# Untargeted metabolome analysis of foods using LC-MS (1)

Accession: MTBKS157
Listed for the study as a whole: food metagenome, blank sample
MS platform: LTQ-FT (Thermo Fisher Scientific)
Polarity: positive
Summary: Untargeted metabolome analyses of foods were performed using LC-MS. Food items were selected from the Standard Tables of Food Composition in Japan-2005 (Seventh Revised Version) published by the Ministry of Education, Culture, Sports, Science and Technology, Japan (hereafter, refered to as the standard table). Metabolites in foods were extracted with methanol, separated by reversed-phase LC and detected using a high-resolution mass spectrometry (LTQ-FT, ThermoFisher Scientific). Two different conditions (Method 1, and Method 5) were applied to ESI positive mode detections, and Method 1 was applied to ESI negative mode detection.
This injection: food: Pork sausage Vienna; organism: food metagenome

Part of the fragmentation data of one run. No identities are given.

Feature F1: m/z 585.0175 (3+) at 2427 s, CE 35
m/z 1712.278 [40] / 780.054 [45] / 779.251 [999] / 681.232 [67] / 672.647 [23] / 617.112 [47] / 552.249 [474] / 519.888 [138]

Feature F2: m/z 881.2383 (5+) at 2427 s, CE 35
m/z 1931.615 [213] / 1047.681 [240] / 1019.092 [376] / 987.053 [886] / 955.046 [999] / 954.415 [381] / 921.972 [807] / 904.139 [730] / 862.631 [246] / 855.957 [845] / 852.215 [268] / 839.192 [730] / 792.402 [280] / 757.304 [228]

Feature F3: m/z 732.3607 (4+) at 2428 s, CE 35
m/z 1901.704 [155] / 1851.606 [123] / 933.535 [168] / 904.429 [229] / 866.062 [535] / 860.434 [119] / 823.345 [556] / 780.390 [551] / 723.615 [574] / 719.223 [999] / 713.144 [772] / 708.697 [268] / 700.408 [918] / 695.998 [219]

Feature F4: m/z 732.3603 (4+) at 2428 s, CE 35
m/z 1905.266 [164] / 933.369 [155] / 904.518 [194] / 866.149 [290] / 860.525 [82] / 823.559 [512] / 780.567 [337] / 723.588 [550] / 719.433 [799] / 714.903 [89] / 713.276 [729] / 708.782 [260] / 700.481 [999] / 696.163 [98]

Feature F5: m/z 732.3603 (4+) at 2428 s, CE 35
m/z 1972.568 [526] / 933.455 [222] / 904.387 [300] / 866.043 [589] / 823.379 [705] / 780.268 [490] / 723.562 [291] / 719.115 [922] / 713.974 [102] / 713.009 [943] / 708.667 [270] / 700.328 [999] / 695.962 [125] / 675.224 [110]

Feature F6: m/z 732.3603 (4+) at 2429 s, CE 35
m/z 1986.128 [150] / 933.764 [205] / 904.807 [204] / 866.508 [431] / 865.877 [153] / 823.629 [465] / 781.146 [124] / 780.454 [279] / 723.804 [817] / 720.301 [105] / 719.314 [674] / 713.393 [450] / 709.100 [135] / 700.491 [999]

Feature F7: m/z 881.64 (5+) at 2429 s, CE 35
m/z 1995.545 [302] / 1920.810 [383] / 1019.143 [316] / 987.018 [997] / 954.915 [999] / 922.023 [601] / 904.174 [502] / 870.951 [180] / 862.931 [136] / 855.894 [351] / 852.377 [159] / 839.129 [545] / 824.995 [139] / 756.882 [172]

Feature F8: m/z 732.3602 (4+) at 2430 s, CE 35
m/z 1999.975 [74] / 1012.569 [63] / 933.469 [252] / 904.500 [176] / 866.193 [539] / 823.474 [508] / 780.450 [496] / 723.611 [544] / 719.335 [679] / 713.307 [783] / 708.980 [86] / 700.423 [999] / 695.822 [125] / 675.386 [71]

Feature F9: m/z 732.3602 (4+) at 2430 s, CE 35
m/z 1997.133 [108] / 933.352 [236] / 904.280 [234] / 866.051 [422] / 860.343 [115] / 823.372 [756] / 780.289 [485] / 723.477 [237] / 719.152 [999] / 713.034 [858] / 708.803 [230] / 700.257 [980] / 695.835 [177] / 675.359 [189]

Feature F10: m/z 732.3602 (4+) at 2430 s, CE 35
m/z 1999.825 [183] / 1968.548 [183] / 933.590 [139] / 904.593 [172] / 866.410 [427] / 823.536 [476] / 780.593 [356] / 774.779 [100] / 723.692 [999] / 719.420 [629] / 714.147 [95] / 713.347 [590] / 708.913 [137] / 700.512 [830]

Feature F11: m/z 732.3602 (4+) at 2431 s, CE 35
m/z 1954.838 [270] / 933.690 [146] / 904.724 [154] / 866.380 [334] / 823.634 [331] / 780.575 [266] / 723.765 [999] / 719.722 [348] / 719.103 [232] / 713.474 [496] / 708.901 [123] / 700.590 [707] / 696.606 [74] / 675.511 [91]

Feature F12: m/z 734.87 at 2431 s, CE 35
m/z 724.981 [704] / 724.022 [250] / 722.963 [365] / 721.761 [767] / 720.626 [214] / 718.859 [680] / 715.882 [326] / 714.558 [218] / 713.392 [999] / 711.352 [268] / 710.407 [137] / 701.873 [493] / 700.967 [901] / 681.524 [141]

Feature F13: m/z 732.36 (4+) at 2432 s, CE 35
m/z 1966.288 [189] / 933.425 [129] / 904.488 [170] / 866.479 [400] / 823.969 [428] / 823.348 [350] / 780.963 [147] / 780.324 [225] / 723.663 [967] / 720.225 [136] / 719.359 [608] / 713.376 [870] / 700.601 [999] / 695.932 [173]

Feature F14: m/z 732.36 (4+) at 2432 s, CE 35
m/z 1993.638 [178] / 933.600 [187] / 904.871 [138] / 867.054 [84] / 866.268 [244] / 823.674 [331] / 780.610 [182] / 723.786 [999] / 719.404 [390] / 714.189 [88] / 713.354 [376] / 709.081 [126] / 700.562 [755] / 696.016 [93]

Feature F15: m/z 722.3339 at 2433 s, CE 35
m/z 712.802 [28] / 710.370 [27] / 707.551 [27] / 704.066 [40] / 698.919 [57] / 647.645 [28] / 607.287 [999] / 589.237 [292] / 572.294 [35] / 571.193 [58] / 557.521 [29] / 554.022 [32] / 494.255 [27] / 423.995 [26]

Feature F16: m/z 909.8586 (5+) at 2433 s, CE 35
m/z 1964.644 [999] / 1883.324 [230] / 1866.768 [413] / 1054.974 [216] / 1054.266 [226] / 1022.435 [628] / 990.324 [611] / 957.366 [558] / 939.780 [805] / 889.264 [289] / 884.395 [549] / 880.908 [290] / 874.609 [255] / 792.566 [364]

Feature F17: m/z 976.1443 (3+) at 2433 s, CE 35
m/z 1972.266 [185] / 1799.115 [177] / 1235.271 [148] / 1170.019 [585] / 1104.484 [563] / 1069.720 [217] / 1068.981 [631] / 1033.173 [147] / 1012.298 [999] / 938.920 [574] / 910.393 [157] / 904.616 [214] / 860.007 [326] / 791.259 [221]

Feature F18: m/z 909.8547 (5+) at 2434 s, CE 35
m/z 1989.078 [173] / 1967.446 [999] / 1924.292 [232] / 1877.116 [536] / 1875.659 [200] / 1022.588 [381] / 990.249 [501] / 958.002 [152] / 899.328 [143] / 892.213 [144] / 885.294 [174] / 884.628 [227] / 880.992 [177] / 874.794 [177]

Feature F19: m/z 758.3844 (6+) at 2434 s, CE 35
m/z 1977.106 [348] / 1961.503 [324] / 1944.091 [291] / 911.577 [361] / 874.526 [999] / 843.809 [342] / 840.268 [467] / 827.958 [274] / 792.555 [381] / 745.588 [488] / 739.544 [276] / 737.585 [530] / 736.920 [704] / 715.353 [413]

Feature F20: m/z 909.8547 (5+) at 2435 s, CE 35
m/z 1998.986 [182] / 1988.205 [232] / 1985.936 [169] / 1967.396 [210] / 1090.212 [154] / 1054.672 [247] / 1022.668 [531] / 990.398 [999] / 957.527 [397] / 885.102 [262] / 884.229 [487] / 874.696 [236] / 860.537 [160] / 792.469 [314]

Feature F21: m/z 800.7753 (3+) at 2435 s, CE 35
m/z 1942.791 [219] / 1127.840 [586] / 1071.334 [107] / 1070.311 [999] / 1006.285 [515] / 997.754 [170] / 997.146 [272] / 949.810 [287] / 940.723 [293] / 848.817 [105] / 788.796 [132] / 784.243 [106] / 503.320 [128] / 390.209 [194]

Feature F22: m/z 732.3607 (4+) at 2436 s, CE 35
m/z 1981.282 [108] / 904.471 [107] / 866.067 [169] / 823.657 [306] / 780.375 [139] / 723.713 [999] / 720.418 [101] / 719.529 [267] / 718.876 [96] / 713.924 [124] / 713.242 [406] / 709.122 [128] / 701.138 [146] / 700.442 [446]

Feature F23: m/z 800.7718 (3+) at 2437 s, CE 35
m/z 1956.974 [397] / 1954.155 [628] / 1918.895 [684] / 1127.972 [860] / 1070.852 [999] / 1070.161 [937] / 1006.853 [691] / 1006.045 [414] / 997.796 [394] / 950.229 [282] / 940.961 [578] / 752.330 [363] / 503.418 [253] / 390.315 [296]

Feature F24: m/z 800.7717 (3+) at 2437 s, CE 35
m/z 1983.709 [98] / 1975.707 [451] / 1963.400 [106] / 1957.284 [999] / 1951.397 [265] / 1945.076 [244] / 1942.314 [211] / 1127.865 [242] / 1070.645 [203] / 1070.005 [323] / 1006.239 [349] / 997.375 [265] / 949.832 [139] / 940.741 [146]

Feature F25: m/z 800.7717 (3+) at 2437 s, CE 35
m/z 1927.411 [503] / 1838.525 [324] / 1160.576 [316] / 1127.866 [652] / 1070.760 [665] / 1070.005 [998] / 1006.131 [999] / 997.121 [490] / 951.835 [370] / 950.010 [395] / 940.737 [478] / 899.966 [416] / 892.491 [390] / 756.099 [308]

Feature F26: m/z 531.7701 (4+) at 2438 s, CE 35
m/z 1942.742 [64] / 1910.368 [61] / 938.816 [46] / 750.817 [80] / 694.263 [88] / 669.054 [352] / 665.203 [234] / 632.326 [999] / 626.379 [98] / 613.337 [72] / 502.045 [112] / 500.858 [62] / 474.550 [67] / 231.035 [41]

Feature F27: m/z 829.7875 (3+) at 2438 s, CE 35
m/z 1989.165 [85] / 1914.828 [113] / 1170.928 [365] / 1159.617 [84] / 1113.784 [999] / 1049.772 [621] / 1040.773 [305] / 993.695 [123] / 993.041 [174] / 984.183 [72] / 818.053 [120] / 757.354 [125] / 664.518 [94] / 389.299 [102]

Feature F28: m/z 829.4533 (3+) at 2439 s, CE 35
m/z 1968.570 [71] / 1171.351 [170] / 1170.662 [158] / 1113.783 [999] / 1049.833 [587] / 1040.774 [557] / 993.272 [237] / 984.220 [155] / 967.552 [64] / 943.390 [65] / 762.870 [135] / 757.268 [119] / 502.359 [98] / 389.368 [124]

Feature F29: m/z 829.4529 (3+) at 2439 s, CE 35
m/z 1999.763 [204] / 1926.000 [144] / 1327.663 [185] / 1170.676 [332] / 1113.542 [971] / 1049.588 [999] / 1040.533 [797] / 993.226 [455] / 983.990 [230] / 890.209 [149] / 806.052 [141] / 762.941 [199] / 756.875 [166] / 502.449 [186]

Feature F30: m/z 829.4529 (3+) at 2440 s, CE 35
m/z 1994.084 [567] / 1916.313 [116] / 1171.550 [123] / 1170.819 [245] / 1114.669 [231] / 1113.845 [999] / 1050.757 [132] / 1049.850 [757] / 1041.696 [110] / 1040.865 [525] / 993.495 [273] / 984.308 [137] / 762.976 [116] / 389.273 [119]

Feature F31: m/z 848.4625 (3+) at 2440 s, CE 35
m/z 1981.392 [95] / 1847.531 [134] / 1199.406 [348] / 1142.295 [999] / 1078.237 [899] / 1069.747 [157] / 1069.139 [307] / 1021.894 [295] / 1012.786 [264] / 963.316 [102] / 836.569 [101] / 799.830 [108] / 502.407 [105] / 389.263 [97]

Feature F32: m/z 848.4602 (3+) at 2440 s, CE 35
m/z 1981.097 [267] / 1968.537 [189] / 1945.109 [143] / 1199.352 [277] / 1142.069 [999] / 1078.183 [811] / 1069.078 [508] / 1021.636 [199] / 836.805 [152] / 832.530 [171] / 829.590 [175] / 728.474 [160] / 711.480 [130] / 502.443 [124]

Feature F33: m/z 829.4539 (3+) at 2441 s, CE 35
m/z 1946.540 [156] / 1924.983 [401] / 1240.559 [106] / 1170.844 [446] / 1113.917 [999] / 1049.829 [945] / 1040.836 [647] / 993.785 [142] / 993.009 [251] / 983.964 [178] / 898.929 [137] / 762.797 [161] / 502.400 [137] / 389.224 [139]

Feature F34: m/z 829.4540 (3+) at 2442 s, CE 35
m/z 1990.533 [511] / 1864.549 [105] / 1170.595 [298] / 1113.664 [999] / 1049.618 [742] / 1040.617 [416] / 993.055 [210] / 983.985 [202] / 967.968 [151] / 943.673 [118] / 817.821 [89] / 786.637 [207] / 781.103 [118] / 762.643 [125]

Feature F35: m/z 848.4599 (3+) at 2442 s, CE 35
m/z 1993.177 [111] / 1199.501 [340] / 1142.293 [929] / 1078.341 [999] / 1069.806 [159] / 1069.191 [353] / 1021.792 [258] / 1012.743 [143] / 936.753 [147] / 837.028 [91] / 800.327 [93] / 781.891 [73] / 502.268 [97] / 389.237 [134]

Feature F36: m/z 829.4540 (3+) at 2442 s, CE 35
m/z 1991.959 [297] / 1991.268 [715] / 1989.765 [199] / 1987.220 [361] / 1949.670 [195] / 1937.437 [209] / 1936.342 [277] / 1922.517 [558] / 1860.348 [615] / 1171.655 [214] / 1114.713 [443] / 1113.782 [999] / 1050.268 [515] / 757.317 [293]

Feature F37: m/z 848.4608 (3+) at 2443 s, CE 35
m/z 1199.389 [336] / 1142.540 [999] / 1141.839 [99] / 1079.367 [108] / 1078.566 [439] / 1077.948 [271] / 1069.519 [448] / 1021.707 [259] / 1012.737 [139] / 972.318 [87] / 836.833 [128] / 800.360 [122] / 693.177 [84] / 389.295 [100]

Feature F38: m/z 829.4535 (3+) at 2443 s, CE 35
m/z 1998.499 [186] / 1171.458 [310] / 1170.571 [141] / 1114.699 [234] / 1113.874 [999] / 1050.666 [120] / 1049.839 [850] / 1040.887 [447] / 993.328 [235] / 984.240 [188] / 817.973 [144] / 781.369 [180] / 763.002 [87] / 389.266 [102]

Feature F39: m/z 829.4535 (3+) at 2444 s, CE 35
m/z 1980.613 [255] / 1956.948 [151] / 1170.778 [414] / 1113.595 [999] / 1049.647 [890] / 1040.554 [619] / 993.002 [248] / 983.963 [236] / 974.927 [135] / 817.922 [148] / 780.982 [197] / 756.953 [151] / 664.298 [168] / 389.325 [120]

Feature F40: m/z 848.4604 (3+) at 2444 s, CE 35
m/z 1199.649 [428] / 1142.780 [999] / 1142.053 [881] / 1078.809 [842] / 1078.055 [645] / 1070.101 [199] / 1069.337 [713] / 1021.790 [522] / 1012.798 [290] / 837.025 [253] / 800.317 [151] / 791.118 [160] / 693.063 [178] / 389.241 [200]

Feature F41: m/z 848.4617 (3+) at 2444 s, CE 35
m/z 1993.211 [236] / 1199.472 [250] / 1142.344 [999] / 1078.301 [794] / 1069.277 [446] / 1060.714 [64] / 1060.029 [72] / 1021.697 [262] / 1012.618 [172] / 836.718 [76] / 800.345 [77] / 693.006 [61] / 502.458 [77] / 389.387 [97]

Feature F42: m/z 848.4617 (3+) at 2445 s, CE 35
m/z 1996.454 [460] / 1968.435 [168] / 1940.081 [209] / 1199.302 [196] / 1142.100 [935] / 1078.166 [999] / 1069.080 [391] / 1021.536 [404] / 1012.742 [169] / 836.804 [175] / 830.845 [138] / 800.196 [147] / 728.495 [134] / 389.313 [195]

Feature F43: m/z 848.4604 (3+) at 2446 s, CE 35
m/z 1963.336 [148] / 1199.921 [166] / 1199.240 [111] / 1142.492 [999] / 1079.307 [75] / 1078.393 [630] / 1069.395 [395] / 1060.352 [104] / 1022.314 [105] / 1021.578 [113] / 1012.814 [110] / 963.330 [86] / 800.173 [114] / 389.208 [83]

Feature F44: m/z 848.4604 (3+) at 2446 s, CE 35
m/z 1993.931 [817] / 1988.602 [181] / 1974.799 [304] / 1961.072 [146] / 1868.310 [149] / 1384.552 [204] / 1199.233 [240] / 1142.770 [148] / 1142.015 [999] / 1078.145 [608] / 1069.162 [438] / 1021.519 [340] / 1012.486 [177] / 389.330 [135]

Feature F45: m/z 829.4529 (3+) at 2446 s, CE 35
m/z 1906.170 [135] / 1171.844 [299] / 1170.861 [393] / 1114.268 [999] / 1113.624 [481] / 1050.748 [263] / 1049.861 [947] / 1041.655 [132] / 1040.831 [393] / 993.736 [184] / 993.006 [176] / 762.816 [239] / 757.291 [139] / 389.270 [164]

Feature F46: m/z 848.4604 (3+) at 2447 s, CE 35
m/z 1200.423 [144] / 1199.551 [269] / 1143.226 [296] / 1142.439 [999] / 1079.306 [189] / 1078.390 [786] / 1070.198 [231] / 1069.364 [369] / 1021.811 [253] / 972.371 [92] / 837.245 [120] / 800.400 [111] / 693.241 [104] / 389.292 [149]

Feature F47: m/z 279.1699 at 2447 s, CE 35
m/z 262.110 [22] / 261.128 [147] / 233.090 [280] / 131.925 [35] / 119.922 [999]

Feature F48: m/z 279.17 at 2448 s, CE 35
m/z 262.168 [25] / 261.147 [206] / 233.086 [274] / 204.777 [74] / 132.028 [35] / 119.907 [999]

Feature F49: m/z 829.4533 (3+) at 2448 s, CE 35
m/z 1968.874 [199] / 1908.541 [140] / 1817.620 [312] / 1171.468 [298] / 1114.632 [450] / 1113.907 [999] / 1050.483 [728] / 1049.658 [313] / 1041.366 [394] / 1040.581 [299] / 993.810 [384] / 762.970 [226] / 502.534 [125] / 389.235 [171]

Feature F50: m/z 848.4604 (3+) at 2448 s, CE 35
m/z 1999.079 [170] / 1942.513 [165] / 1941.491 [736] / 1199.922 [299] / 1143.514 [325] / 1142.700 [999] / 1141.969 [354] / 1079.258 [499] / 1078.398 [798] / 1070.266 [344] / 1069.331 [589] / 1021.566 [236] / 1012.765 [282] / 389.339 [145]

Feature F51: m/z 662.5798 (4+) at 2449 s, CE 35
m/z 1990.516 [999] / 1980.969 [175] / 1976.010 [327] / 1958.028 [185] / 1942.381 [413] / 838.382 [501] / 810.808 [166] / 781.801 [865] / 780.443 [139] / 767.041 [168] / 653.831 [598] / 648.008 [128] / 624.443 [203] / 619.772 [130]

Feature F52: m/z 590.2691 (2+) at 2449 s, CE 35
m/z 998.510 [999] / 883.551 [964] / 784.434 [312] / 752.684 [242] / 723.406 [253] / 706.768 [225] / 689.000 [218] / 643.757 [120] / 624.357 [534] / 572.789 [129] / 556.399 [585] / 502.358 [237] / 457.301 [262] / 297.141 [303]

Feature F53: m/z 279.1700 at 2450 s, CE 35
m/z 262.201 [44] / 261.101 [173] / 233.089 [253] / 204.824 [72] / 166.094 [32] / 132.020 [30] / 120.054 [999]

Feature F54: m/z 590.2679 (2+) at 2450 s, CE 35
m/z 998.523 [999] / 883.372 [468] / 784.508 [105] / 752.447 [102] / 723.440 [179] / 624.313 [401] / 582.084 [93] / 572.301 [66] / 567.527 [166] / 556.428 [435] / 551.064 [67] / 502.219 [121] / 457.374 [109] / 297.078 [179]

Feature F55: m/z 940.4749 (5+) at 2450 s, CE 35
m/z 1996.568 [129] / 1989.109 [999] / 1837.923 [150] / 1107.272 [119] / 1106.651 [148] / 1082.202 [132] / 1007.571 [170] / 914.628 [124] / 910.998 [181] / 853.591 [205] / 852.969 [210] / 830.737 [187] / 830.054 [366] / 681.818 [160]

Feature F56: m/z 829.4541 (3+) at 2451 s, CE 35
m/z 1980.603 [192] / 1972.515 [339] / 1963.145 [608] / 1944.856 [238] / 1943.286 [372] / 1171.143 [399] / 1114.950 [339] / 1114.143 [999] / 1049.928 [548] / 1041.623 [225] / 1040.908 [224] / 993.144 [212] / 984.368 [137] / 763.216 [196]

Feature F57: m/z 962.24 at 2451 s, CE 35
m/z 947.126 [445] / 946.417 [376] / 944.052 [999] / 932.427 [274] / 928.422 [350] / 919.728 [395] / 913.697 [349] / 899.494 [305] / 875.729 [360] / 865.643 [439] / 864.681 [859] / 767.922 [321] / 744.807 [366] / 537.951 [292]

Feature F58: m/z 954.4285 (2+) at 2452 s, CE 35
m/z 1834.318 [405] / 1779.310 [264] / 1761.617 [538] / 1104.969 [294] / 1104.269 [227] / 1055.180 [240] / 1016.186 [890] / 991.465 [453] / 936.693 [338] / 917.289 [732] / 892.399 [999] / 880.692 [246] / 811.685 [230] / 786.193 [439]

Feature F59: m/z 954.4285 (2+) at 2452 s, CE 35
m/z 1762.710 [195] / 1761.567 [381] / 1405.495 [163] / 1104.565 [449] / 1017.434 [145] / 1016.278 [999] / 991.561 [447] / 936.589 [332] / 917.154 [585] / 893.626 [179] / 892.424 [834] / 804.362 [236] / 789.495 [140] / 786.253 [445]

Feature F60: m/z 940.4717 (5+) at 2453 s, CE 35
m/z 1896.810 [179] / 1381.852 [170] / 1106.659 [422] / 1075.216 [200] / 1053.975 [316] / 1007.313 [454] / 993.211 [321] / 914.481 [219] / 886.684 [229] / 885.969 [180] / 861.592 [172] / 853.610 [390] / 830.450 [999] / 681.680 [193]
